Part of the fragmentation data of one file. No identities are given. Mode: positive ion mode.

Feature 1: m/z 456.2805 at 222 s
VERY STRONG:
456.2805

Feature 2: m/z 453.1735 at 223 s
VERY STRONG:
453.1735

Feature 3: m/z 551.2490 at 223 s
VERY STRONG:
551.2490

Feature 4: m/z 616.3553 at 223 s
VERY STRONG:
616.3553

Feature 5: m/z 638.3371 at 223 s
VERY STRONG:
638.3372

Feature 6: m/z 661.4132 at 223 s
VERY STRONG:
428.2491
MEDIUM:
429.2523 / 433.2041 / 456.2800
WEAK:
175.1481 / 193.1587 / 440.2488 / 457.2836 / 479.0819 / 616.3549 / 638.3367

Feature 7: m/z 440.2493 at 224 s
VERY STRONG:
440.2493

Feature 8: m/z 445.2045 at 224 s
VERY STRONG:
428.2498
STRONG:
440.2497
MEDIUM:
163.0391 / 191.1432 / 429.2530 / 433.2050 / 441.2528 / 445.2048
WEAK:
141.9588 / 175.1483 / 177.0548 / 181.0497 / 182.9854 / 193.1590 / 300.1808 / 325.0920 / 327.1594 / 345.1701 / 416.2650 / 418.2806 / 434.2084

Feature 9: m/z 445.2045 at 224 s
VERY STRONG:
445.2051
MEDIUM:
96.8597
WEAK:
55.9068 / 72.0834 / 89.0607 / 223.1425 / 238.7284 / 322.7425 / 364.3203

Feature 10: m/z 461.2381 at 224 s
VERY STRONG:
461.2381

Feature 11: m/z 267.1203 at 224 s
VERY STRONG:
267.1203

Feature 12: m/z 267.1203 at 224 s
VERY STRONG:
267.1209
WEAK:
96.8608 / 108.0138 / 109.1148 / 132.9025 / 209.2309 / 237.2107

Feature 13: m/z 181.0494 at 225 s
VERY STRONG:
181.0494

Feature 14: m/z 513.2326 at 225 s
VERY STRONG:
513.2327

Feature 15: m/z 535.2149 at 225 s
VERY STRONG:
535.2172
WEAK:
59.4656 / 59.4690 / 365.0856

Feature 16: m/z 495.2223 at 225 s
VERY STRONG:
495.2223

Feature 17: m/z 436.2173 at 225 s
VERY STRONG:
436.2173

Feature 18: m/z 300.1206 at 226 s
VERY STRONG:
300.1214
WEAK:
96.8636

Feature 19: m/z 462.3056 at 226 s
VERY STRONG:
439.2304
MEDIUM:
163.0389 / 201.1638 / 219.1743 / 325.0917 / 345.1697 / 440.2311 / 462.3061
WEAK:
125.9865 / 127.0391 / 140.0681 / 141.9587 / 158.9614 / 161.1325 / 171.1492 / 175.1482 / 177.0546 / 181.0495 / 182.9852 / 191.1431 / 194.1176 / 211.1692 / 220.1776 / 221.1173 / 295.0449 / 331.1537 / 373.2222 / 418.2797 / 428.2491 / 455.2036

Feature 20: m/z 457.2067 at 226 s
VERY STRONG:
457.2067

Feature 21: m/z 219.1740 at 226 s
VERY STRONG:
146.0809
STRONG:
163.0385 / 219.1738
MEDIUM:
130.0861 / 140.0677 / 141.9583 / 150.0546 / 153.1270 / 181.0490 / 182.9848 / 201.1633
WEAK:
125.9861 / 127.0388 / 131.0490 / 133.1010 / 135.1166 / 137.0595 / 139.9875 / 146.1648 / 147.0842 / 158.9610 / 161.1321 / 163.0749 / 164.0419 / 171.1487 / 175.1477 / 183.0776 / 184.9851 / 186.9805 / 191.1425 / 193.1583 / 194.1172

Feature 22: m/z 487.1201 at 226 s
VERY STRONG:
439.2294
STRONG:
219.1738 / 479.0811
MEDIUM:
163.0385 / 201.1633 / 440.2317 / 462.3051 / 465.1382 / 487.1197
WEAK:
125.9862 / 127.0388 / 140.0678 / 141.9584 / 158.9610 / 161.1321 / 171.1488 / 175.1478 / 177.0542 / 181.0491 / 182.9848 / 220.1772 / 255.1220 / 295.0440 / 300.1799 / 325.0911 / 345.1689 / 428.2482 / 455.2028 / 463.3086 / 480.0844

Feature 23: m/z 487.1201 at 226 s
VERY STRONG:
96.8613 / 487.1242
MEDIUM:
437.4222 / 461.1498 / 464.1910
WEAK:
151.9084 / 261.7821 / 450.5194

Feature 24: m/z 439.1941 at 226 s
VERY STRONG:
277.1415 / 439.1939
WEAK:
96.8612 / 259.1302

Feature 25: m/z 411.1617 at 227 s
VERY STRONG:
411.1617

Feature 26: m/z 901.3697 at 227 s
VERY STRONG:
901.3697

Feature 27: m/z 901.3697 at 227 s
VERY STRONG:
96.8642 / 744.2983
STRONG:
96.8571 / 712.2708
MEDIUM:
162.0914 / 166.0867 / 287.1392 / 550.2200 / 698.2887 / 776.3397
WEAK:
146.8546 / 149.9139 / 160.0663 / 278.1022 / 742.7868

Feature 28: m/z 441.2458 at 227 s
VERY STRONG:
441.2453
MEDIUM:
221.1896 / 436.2901
WEAK:
135.1167 / 140.0679 / 141.9584 / 143.1065 / 182.9849 / 183.0778 / 203.1792 / 204.1825 / 222.1930 / 239.2001 / 240.2034 / 366.2120 / 401.2529 / 419.2633 / 420.2676 / 437.2935

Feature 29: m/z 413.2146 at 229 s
VERY STRONG:
413.2146

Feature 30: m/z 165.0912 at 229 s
VERY STRONG:
165.0912
